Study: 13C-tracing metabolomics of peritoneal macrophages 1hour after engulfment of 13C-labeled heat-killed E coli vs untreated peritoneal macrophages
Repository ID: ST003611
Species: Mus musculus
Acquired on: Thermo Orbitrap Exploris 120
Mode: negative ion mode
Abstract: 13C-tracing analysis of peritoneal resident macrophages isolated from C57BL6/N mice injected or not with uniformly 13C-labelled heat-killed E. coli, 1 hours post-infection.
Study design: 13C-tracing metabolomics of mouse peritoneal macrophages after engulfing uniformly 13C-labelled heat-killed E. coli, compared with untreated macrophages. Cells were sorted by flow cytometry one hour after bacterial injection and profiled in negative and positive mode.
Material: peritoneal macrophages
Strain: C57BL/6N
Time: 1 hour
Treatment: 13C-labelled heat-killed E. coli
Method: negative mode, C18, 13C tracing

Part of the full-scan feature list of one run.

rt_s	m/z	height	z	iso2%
185	279.100	1.2e5	-	-
185	293.080	1.0e5	-	-
185	245.067	9.7e4	-	-
185	419.152	6.1e5	-	-
185	277.051	5.2e5	-	-
185	596.348	4.4e5	-	-
185	513.355	4.0e5	-	-
185	315.254	3.4e5	-	-
185	807.603	2.6e5	1	-
185	789.592	2.4e5	-	-
185	571.326	2.2e5	-	-
185	790.594	1.9e5	-	-
185	512.290	1.9e5	-	-
185	276.054	1.9e5	-	-
185	267.273	1.8e5	-	-
185	369.268	1.7e5	-	-
185	317.161	1.6e5	-	-
185	393.169	1.5e5	-	-
185	294.183	1.2e5	-	-
185	542.300	1.2e5	-	-
185	137.987	1.2e5	-	-
185	702.538	9.8e4	-	-
185	381.168	9.4e4	-	-
185	133.992	3.0e5	-	-
185	79.957	2.4e5	-	-
185	332.174	2.4e5	-	-
185	344.175	1.9e5	-	-
185	249.078	1.8e5	-	-
185	84.009	1.8e5	-	-
185	341.137	1.7e5	-	-
185	349.242	1.7e5	-	-
185	265.143	1.5e5	-	-
185	314.168	1.4e5	-	-
185	196.843	1.4e5	-	-
185	401.141	1.3e5	-	-
185	340.210	1.2e5	-	-
185	130.957	1.1e5	-	-
185	239.092	1.0e5	-	-
185	249.153	4.8e5	-	-
185	487.268	2.7e5	-	-
185	343.177	9.7e4	-	-
186	680.478	3.5e5	1	-
186	377.299	1.5e5	-	-
186	338.240	1.4e5	-	-
186	411.179	1.3e5	-	-
186	699.497	1.3e5	-	-
186	339.327	3.8e5	1	-
186	110.976	2.7e5	-	-
186	183.012	1.3e5	-	-
186	337.311	1.8e5	-	-
186	307.095	1.3e5	-	-
186	752.553	1.3e5	-	-
186	551.363	1.3e5	-	-
186	746.561	1.1e5	-	-
186	299.309	4.1e5	-	-
186	305.216	1.0e5	-	-
186	597.350	9.6e4	-	-
187	537.489	2.3e5	1	-
187	363.252	1.5e5	-	-
187	70.312	1.2e5	-	-
187	389.335	1.2e5	-	-
187	145.087	1.0e5	-	-
187	235.137	9.9e4	-	-
187	377.237	1.0e6	1	-
187	755.641	5.9e5	1	-
187	317.225	4.9e5	-	-
187	443.356	3.4e5	-	-
187	67.950	2.5e5	-	-
187	563.505	2.4e5	-	-
187	587.454	2.0e5	1	-
187	116.932	1.2e5	-	-
188	365.342	6.3e5	1	-
188	293.080	1.3e5	-	-
188	701.513	9.7e4	-	-
188	309.153	1.5e5	-	-
188	401.319	1.1e5	-	-
188	695.638	9.7e4	-	-
188	801.565	6.6e5	-	-
188	776.554	6.3e5	1	-
188	392.309	6.0e5	-	-
188	731.437	1.5e5	-	-
188	342.173	1.2e5	-	-
188	451.325	1.1e5	-	-
189	83.025	5.4e5	-	-
189	465.307	1.8e5	-	-
189	534.354	1.8e5	-	-
189	185.155	9.7e4	-	-
189	802.569	3.3e5	1	-
189	389.287	2.0e5	-	-
189	403.289	1.5e5	-	-
189	79.957	1.5e5	-	-
189	871.691	1.3e5	-	-
189	487.346	1.1e5	-	-
189	351.122	1.1e5	-	-
189	152.002	1.1e5	-	-
189	459.327	1.0e5	-	-
189	747.565	1.3e5	-	-
189	365.280	1.2e5	-	-
189	687.578	1.1e5	-	-
189	271.228	1.1e5	-	-
189	301.129	1.1e5	-	-
189	140.986	1.1e5	-	-
190	369.267	1.2e5	-	-
190	112.015	1.0e5	-	-
190	473.367	9.6e4	-	-
190	365.255	9.6e4	-	-
190	353.306	9.6e4	-	-
190	126.965	8.6e5	-	-
190	98.025	1.2e5	-	-
190	248.973	9.4e4	-	-
191	267.233	1.1e5	-	-
191	183.066	1.0e5	-	-
191	393.169	9.7e4	-	-
191	637.560	1.8e5	-	-
191	377.299	1.1e5	-	-
191	245.067	1.0e5	-	-
191	393.278	1.3e5	-	-
191	459.351	2.7e5	1	-
191	178.067	1.4e5	-	-
191	585.360	1.1e5	-	-
191	523.377	1.0e5	-	-
192	389.331	2.1e5	-	-
192	365.249	1.4e5	-	-
192	341.270	1.1e5	-	-
192	677.449	1.0e5	-	-
192	763.572	3.9e5	-	-
192	367.271	2.5e5	-	-
192	761.562	1.7e5	1	-
192	597.350	1.2e5	-	-
192	763.511	1.2e5	-	-
192	317.161	1.0e5	-	-
192	159.066	8.6e5	-	-
192	249.078	1.5e5	-	-
192	515.282	1.0e5	-	-
192	737.556	2.0e5	-	-
193	702.597	7.7e5	-	-
193	593.373	7.6e5	-	-
193	774.538	7.2e5	-	-
193	389.293	4.7e5	-	-
193	750.527	3.5e5	1	-
193	714.508	3.5e5	1	-
193	433.333	2.5e5	-	-
193	83.058	2.5e5	-	-
193	792.576	2.0e5	-	-
193	82.281	1.9e5	-	-
193	547.422	1.7e5	-	-
193	764.576	1.5e5	-	-
193	183.012	1.4e5	-	-
193	235.137	1.3e5	-	-
193	283.137	1.2e5	-	-
193	212.979	1.2e5	-	-
193	155.866	1.2e5	-	-
193	487.419	1.1e5	-	-
193	299.187	1.0e5	-	-
193	539.326	1.0e5	-	-
193	612.386	1.0e5	-	-
193	306.197	1.0e5	-	-
193	647.466	1.0e5	-	-
193	645.130	1.3e5	-	-
193	192.083	1.1e5	-	-
193	307.096	1.1e5	-	-
194	313.079	1.5e5	-	-
194	241.574	1.1e5	-	-
194	309.111	9.6e4	-	-
194	365.237	1.1e5	-	-
194	688.492	1.1e5	-	-
194	779.572	1.1e5	-	-
194	389.337	1.0e5	-	-
194	342.199	9.9e4	-	-
194	599.544	3.7e5	1	-
194	199.170	1.4e5	-	-
194	505.375	1.0e5	-	-
195	453.395	2.0e5	-	-
195	213.113	1.1e5	-	-
195	239.092	1.0e5	-	-
195	425.186	3.5e5	-	-
195	297.280	2.5e5	-	-
195	239.060	1.1e5	-	-
195	389.292	4.3e5	-	-
195	462.299	3.3e5	1	-
195	97.328	1.9e5	-	-
195	235.112	1.5e5	-	-
195	501.398	1.4e5	-	-
195	603.448	1.3e5	-	-
195	821.566	1.2e5	-	-
195	185.155	1.1e5	-	-
195	116.933	1.5e5	-	-
195	365.249	1.4e5	-	-
195	321.211	1.3e5	-	-
196	203.056	1.1e5	-	-
196	369.268	1.7e5	-	-
196	363.327	1.6e5	-	-
196	178.067	1.3e5	-	-
196	451.325	1.1e5	-	-
196	248.973	1.0e5	-	-
196	185.046	9.5e4	-	-
196	130.957	1.0e5	-	-
197	79.957	1.5e5	-	-
197	333.280	1.2e5	-	-
197	285.134	1.0e5	-	-
197	125.061	1.0e5	-	-
197	185.075	1.0e5	-	-
198	329.161	9.8e4	-	-
198	79.957	1.3e5	-	-
198	327.254	1.2e5	-	-
198	871.691	1.3e5	-	-
198	389.285	1.2e5	-	-
198	189.041	1.1e5	-	-
198	137.987	9.9e4	-	-
198	97.328	1.8e5	-	-
198	791.564	1.5e5	-	-
198	590.339	1.4e5	-	-
198	321.211	1.1e5	-	-
198	411.179	1.0e5	-	-
199	126.965	9.3e5	-	-
199	417.322	8.5e5	1	-
199	393.278	6.9e5	1	37
199	367.215	1.7e5	-	-
199	295.137	1.1e5	-	-
199	141.017	6.2e5	-	-
199	704.569	7.2e5	-	-
199	365.279	1.0e5	-	-
199	515.282	1.1e5	-	-
199	112.015	1.1e5	-	-
199	681.552	1.0e5	-	-
200	83.025	3.4e5	-	-
200	80.917	8.7e5	-	-
200	599.544	7.3e5	1	-
200	846.622	1.5e5	-	-
201	365.237	2.0e5	-	-
201	501.398	1.3e5	-	-
201	761.516	1.1e5	-	-
201	743.641	1.1e5	-	-
201	381.168	1.0e5	-	-
201	365.249	1.1e5	-	-
201	98.025	1.0e5	-	-
201	514.359	1.0e5	-	-
201	271.228	1.0e5	-	-
201	295.095	9.7e4	-	-
202	633.459	1.3e5	-	-
202	213.113	9.9e4	-	-
202	116.926	2.7e5	-	-
202	787.532	1.1e5	-	-
202	249.078	1.4e5	-	-
202	240.081	9.5e4	-	-
202	68.996	7.8e5	-	-
203	705.571	3.6e5	-	-
203	141.017	6.0e5	-	-
203	495.304	1.9e5	-	-
203	641.572	1.0e5	-	-
203	180.034	6.3e5	-	-
203	389.293	3.9e5	-	-
203	152.002	1.0e5	-	-
204	679.546	8.0e5	-	-
204	295.264	4.7e5	1	-
204	359.296	3.6e5	1	-
204	724.527	2.1e5	-	-
204	365.249	1.1e5	-	-
204	309.111	1.1e5	-	-
204	763.511	1.0e5	-	-
204	203.093	9.6e4	-	-
204	459.327	2.4e5	-	-
204	173.118	1.1e5	-	-
204	132.868	9.4e4	-	-
204	706.573	1.1e5	-	-
204	148.953	2.0e5	-	-
204	618.485	2.0e5	-	-
204	126.905	1.3e5	-	-
204	233.103	9.7e4	-	-
205	337.206	1.3e5	-	-
205	512.290	1.3e5	-	-
205	257.176	1.1e5	-	-
205	446.170	2.2e5	-	-
205	79.957	1.4e5	-	-
205	185.075	1.3e5	-	-
205	617.482	3.9e5	-	-
205	793.538	3.0e5	-	-
205	725.532	1.3e5	-	-
205	337.185	1.2e5	-	-
205	135.042	1.2e5	-	-
205	514.359	9.6e4	-	-
206	795.549	1.7e5	-	-
206	840.576	1.2e5	-	-
206	539.381	9.4e4	-	-
206	79.957	1.4e5	-	-
206	125.061	9.4e4	-	-
206	453.395	9.9e4	-	-
207	130.957	1.1e5	-	-
207	134.047	1.0e5	-	-
207	313.239	1.1e5	-	-
207	83.050	1.0e5	-	-
207	182.010	1.0e5	-	-
207	283.137	9.6e4	-	-
208	597.350	1.4e5	-	-
208	389.296	1.7e5	-	-
209	389.293	3.4e5	-	-
209	423.384	1.7e5	-	-
209	443.242	4.9e5	-	-
209	313.325	2.5e5	-	-
209	407.266	1.2e5	-	-
209	677.449	9.8e4	-	-
209	314.328	6.6e5	-	-
209	312.321	3.0e5	-	-
209	295.264	2.6e5	-	-
209	310.315	1.2e5	-	-
210	155.866	1.2e5	-	-
210	459.327	3.4e5	-	-
210	202.970	1.7e5	-	-
210	79.957	1.4e5	-	-
210	794.546	3.8e5	-	-
210	655.456	3.0e5	-	-
210	570.331	1.7e5	-	-
210	835.532	1.3e5	-	-
210	369.268	1.1e5	-	-
210	603.448	9.8e4	-	-
211	680.549	4.2e5	-	-
211	558.402	9.4e4	-	-
211	821.566	1.4e5	-	-
211	97.328	1.2e5	-	-
211	307.095	1.0e5	-	-
211	159.066	8.1e5	-	-
211	229.144	1.3e5	-	-
211	585.360	1.2e5	-	-
212	523.377	1.3e5	-	-
212	257.176	1.1e5	-	-
212	371.138	9.9e4	-	-
212	288.778	4.2e5	-	-
212	369.301	1.6e5	-	-
212	836.544	1.2e5	-	-
212	702.537	1.1e5	-	-
212	536.406	1.5e5	-	-
212	365.249	1.1e5	-	-
213	653.459	7.3e5	1	-
213	159.939	6.1e5	-	-
213	569.329	4.6e5	-	-
213	160.070	9.7e4	-	-
213	840.576	9.5e4	-	-
213	845.610	1.3e5	-	-
213	158.863	1.1e5	-	-
213	351.122	1.1e5	-	-
213	160.937	1.9e5	-	-
213	140.986	1.0e5	-	-
214	159.066	8.0e5	-	-
214	514.359	1.3e5	-	-
214	279.101	9.9e4	-	-
214	468.290	1.3e5	-	-
214	214.859	4.6e5	-	-
214	119.926	9.1e5	-	-
214	217.854	8.4e5	1	-
214	342.178	4.6e5	-	-
214	218.852	2.3e5	-	-
214	558.466	2.1e5	-	-
214	156.866	1.6e5	-	-
214	293.080	1.5e5	-	-
214	701.513	1.1e5	-	-
215	534.354	1.5e5	-	-
215	196.843	1.3e5	-	-
215	213.186	1.3e5	-	-
215	199.170	1.2e5	-	-
215	78.919	9.5e5	-	-
215	535.413	3.1e5	-	-
215	160.937	2.8e5	-	-
215	728.560	1.3e5	-	-
215	306.197	1.3e5	-	-
215	227.129	1.3e5	-	-
215	65.015	1.2e5	-	-
215	273.075	1.2e5	-	-
215	97.328	1.2e5	-	-
215	331.176	9.7e4	-	-
215	102.923	2.0e5	-	-
215	161.937	1.3e5	-	-
215	389.284	1.1e5	-	-
215	182.010	9.8e4	-	-
215	342.173	2.5e5	-	-
215	107.923	2.0e5	-	-
215	344.175	1.8e5	-	-
215	112.988	9.9e4	-	-
215	235.112	9.7e4	-	-
216	865.572	1.3e5	-	-
216	703.599	1.9e5	-	-
216	194.906	1.1e5	-	-
216	155.035	9.4e4	-	-
216	159.942	2.9e5	-	-
216	287.150	1.1e5	-	-
217	467.287	5.0e5	-	-
217	114.949	4.4e5	-	-
217	366.222	2.3e5	-	-
217	306.201	1.8e5	-	-
217	787.532	1.3e5	-	-
217	876.506	1.1e5	-	-
217	156.945	6.3e5	-	-
217	116.925	4.0e5	-	-
217	97.328	1.1e5	-	-
217	840.575	1.2e5	-	-
217	327.254	1.1e5	-	-
218	78.919	9.4e5	-	-
218	126.965	9.3e5	-	-
218	669.299	1.7e5	-	-
218	352.044	1.5e5	-	-
218	819.496	1.1e5	-	-
